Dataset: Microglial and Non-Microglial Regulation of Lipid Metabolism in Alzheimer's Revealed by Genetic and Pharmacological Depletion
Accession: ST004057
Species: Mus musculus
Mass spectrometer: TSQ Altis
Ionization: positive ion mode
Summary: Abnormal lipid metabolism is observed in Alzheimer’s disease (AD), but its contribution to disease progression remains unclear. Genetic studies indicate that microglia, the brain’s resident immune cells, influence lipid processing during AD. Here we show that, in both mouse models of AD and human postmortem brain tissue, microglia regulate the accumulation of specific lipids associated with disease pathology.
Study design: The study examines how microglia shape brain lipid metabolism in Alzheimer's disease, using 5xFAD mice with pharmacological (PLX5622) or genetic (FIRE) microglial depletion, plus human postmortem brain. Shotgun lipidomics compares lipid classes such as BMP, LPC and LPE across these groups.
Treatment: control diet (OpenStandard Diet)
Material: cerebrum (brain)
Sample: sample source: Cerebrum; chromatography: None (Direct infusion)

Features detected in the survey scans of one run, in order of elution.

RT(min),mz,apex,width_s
0.12,990.0,1.9e5,19
0.13,514.3,1.8e5,30
0.13,609.0,1.8e5,9
0.17,609.8,1.8e5,19
0.18,600.3,1.8e5,5
0.18,523.8,1.7e5,10
0.22,639.9,1.9e5,5
0.23,868.3,2.0e5,25
0.25,628.1,1.9e5,17
0.27,540.9,1.9e5,12
0.28,686.8,2.0e5,6
0.30,939.1,1.8e5,7
0.32,983.2,1.8e5,14
0.32,906.0,1.8e5,11
0.33,552.2,2.0e5,13
0.37,527.9,1.7e5,11
0.37,511.7,1.4e5,12
0.40,837.1,1.9e5,4
0.42,903.1,2.0e5,14
0.42,947.4,2.0e5,19
0.42,664.9,1.8e5,8
0.42,967.1,1.8e5,7
0.43,609.0,2.0e5,23
0.43,567.8,2.0e5,13
0.43,667.7,1.9e5,10
0.45,965.6,2.0e5,5
0.45,607.0,1.6e5,13
0.45,524.0,1.4e5,19
0.47,952.3,2.0e5,9
0.48,535.0,2.0e5,4
0.48,610.7,1.8e5,6
0.48,537.6,1.7e5,14
0.52,891.0,1.9e5,14
0.52,611.9,1.5e5,6
0.55,706.8,2.0e5,25
0.55,580.4,2.0e5,18
0.55,655.9,1.9e5,11
0.60,638.4,1.9e5,13
0.60,635.8,1.7e5,19
0.60,610.5,1.6e5,27
0.62,852.2,2.0e5,15
0.62,556.5,1.4e5,39
0.67,524.5,1.6e5,10
0.68,622.9,2.0e5,13
0.70,946.3,2.0e5,10
0.70,663.1,2.0e5,6
0.70,591.2,1.9e5,19
0.70,551.8,1.6e5,6
0.72,993.3,2.0e5,23
0.72,881.5,1.9e5,13
0.72,543.9,1.3e5,6
0.73,972.2,2.0e5,24
0.73,541.0,2.0e5,14
0.73,642.1,1.6e5,17
0.77,611.7,1.9e5,7
0.78,954.3,2.0e5,267
0.78,569.8,1.7e5,10
0.80,956.2,1.9e5,21
0.80,542.3,1.0e5,25
0.82,537.8,1.6e5,13
0.83,539.4,1.8e5,35
0.83,686.2,1.8e5,9
0.83,559.0,1.8e5,9
0.83,563.0,1.6e5,17
0.85,830.1,1.9e5,7
0.85,513.1,1.7e5,10
0.85,556.3,1.4e5,8
0.87,610.2,2.0e5,256
0.87,959.4,1.8e5,262
0.87,541.4,1.8e5,27
0.87,592.2,1.7e5,39
0.87,537.1,1.7e5,9
0.89,590.9,1.8e5,13
0.90,920.9,1.8e5,14
0.90,552.1,1.3e5,12
0.92,983.4,2.0e5,249
0.92,512.3,1.1e5,5
0.94,935.9,1.9e5,10
0.94,648.1,1.7e5,251
0.95,554.5,2.0e5,5
0.97,555.3,1.9e5,5
0.97,536.4,1.7e5,12
0.97,938.2,1.6e5,251
1.00,609.2,2.0e5,255
1.00,930.1,1.8e5,260
1.00,626.1,1.8e5,245
5.02,952.0,2.0e5,251
5.02,649.0,1.8e5,253
5.02,666.2,1.8e5,250
5.04,987.9,2.0e5,249
5.05,650.3,2.0e5,273
5.05,869.3,1.9e5,250
5.05,721.1,1.8e5,248
5.08,977.8,1.7e5,5
5.08,625.0,1.6e5,8
5.09,945.4,1.6e5,3
5.10,985.5,2.0e5,253
5.10,965.7,2.0e5,3
5.10,614.6,1.7e5,7
5.12,956.3,2.0e5,16
5.12,909.3,2.0e5,261
5.12,663.0,1.9e5,13
5.12,655.9,1.8e5,261
5.13,881.4,1.7e5,3
5.13,608.9,1.5e5,6
5.13,609.8,9.4e4,10
5.14,993.1,1.8e5,263
5.14,639.1,1.7e5,253
5.16,859.0,1.9e5,7
5.17,893.4,1.9e5,259
5.17,946.1,1.9e5,12
5.18,932.0,2.0e5,269
5.18,622.1,1.3e5,6
5.20,719.1,2.0e5,6
5.20,687.0,2.0e5,6
5.20,969.4,1.9e5,6
5.20,908.1,1.8e5,8
5.20,650.1,1.3e5,10
5.22,995.0,1.9e5,7
5.22,663.8,1.7e5,18
5.24,946.8,2.0e5,13
5.24,895.1,1.9e5,10
5.24,967.1,1.9e5,10
5.24,951.9,1.8e5,7
5.24,876.0,1.8e5,5
5.24,647.8,1.7e5,8
5.24,903.3,1.6e5,10
5.25,998.3,2.0e5,258
5.25,921.3,1.9e5,262
5.25,992.2,1.8e5,15
5.25,658.8,1.7e5,3
5.26,853.1,1.8e5,4
5.28,666.3,1.8e5,6
5.29,891.4,1.6e5,19
5.29,610.3,1.5e5,30
5.30,943.2,1.8e5,5
5.32,862.9,1.9e5,10
5.33,997.2,2.0e5,6
5.34,666.8,1.6e5,12
5.34,665.8,1.6e5,19
5.34,640.1,1.5e5,20
5.36,921.7,2.0e5,13
5.36,677.0,1.9e5,16
5.37,684.8,1.7e5,5
5.38,875.9,1.4e5,7
5.40,968.2,1.8e5,10
5.41,960.6,1.9e5,20
5.41,906.2,1.8e5,8
5.42,997.1,2.0e5,13
5.42,991.1,1.8e5,13
5.45,728.3,2.0e5,16
5.45,662.9,1.9e5,12
5.45,638.0,1.7e5,10
5.45,620.1,1.7e5,6
5.45,877.2,1.3e5,6
5.46,995.3,1.9e5,14
5.48,920.2,2.0e5,23
5.48,922.6,1.9e5,10
5.48,989.5,1.7e5,4
5.52,996.3,2.0e5,17
5.52,879.3,1.9e5,6
5.52,966.1,1.8e5,8
5.52,607.9,1.3e5,6
5.54,989.2,2.0e5,14
5.54,929.3,1.8e5,3
5.54,985.1,1.7e5,7
5.56,951.2,2.0e5,7
5.57,895.2,2.0e5,14
5.60,923.1,1.9e5,289
5.61,635.3,2.0e5,8
5.61,986.2,1.5e5,6
5.64,977.2,2.0e5,7
5.64,968.7,2.0e5,22
5.64,625.0,1.9e5,9
5.64,950.2,1.9e5,12
5.64,952.2,1.8e5,13
5.64,664.6,1.7e5,11
5.65,953.0,1.8e5,8
5.65,853.1,1.7e5,6
5.66,610.6,1.8e5,26
5.66,719.2,1.7e5,6
5.66,607.0,1.7e5,10
5.66,665.8,1.5e5,6
5.68,619.2,1.6e5,7
5.69,729.1,2.0e5,17
5.69,956.4,1.8e5,8
5.70,825.1,1.9e5,14
5.70,866.0,1.8e5,9
5.70,929.4,1.5e5,8
5.72,971.2,1.7e5,5
5.73,882.9,1.7e5,5
5.73,983.1,1.4e5,5
5.74,951.7,2.0e5,15
5.74,878.6,2.0e5,7
5.74,992.4,1.8e5,9
5.74,904.1,1.7e5,18
5.76,873.8,1.9e5,5
5.76,677.1,1.9e5,22
5.76,897.0,1.8e5,10
5.76,894.4,1.5e5,6
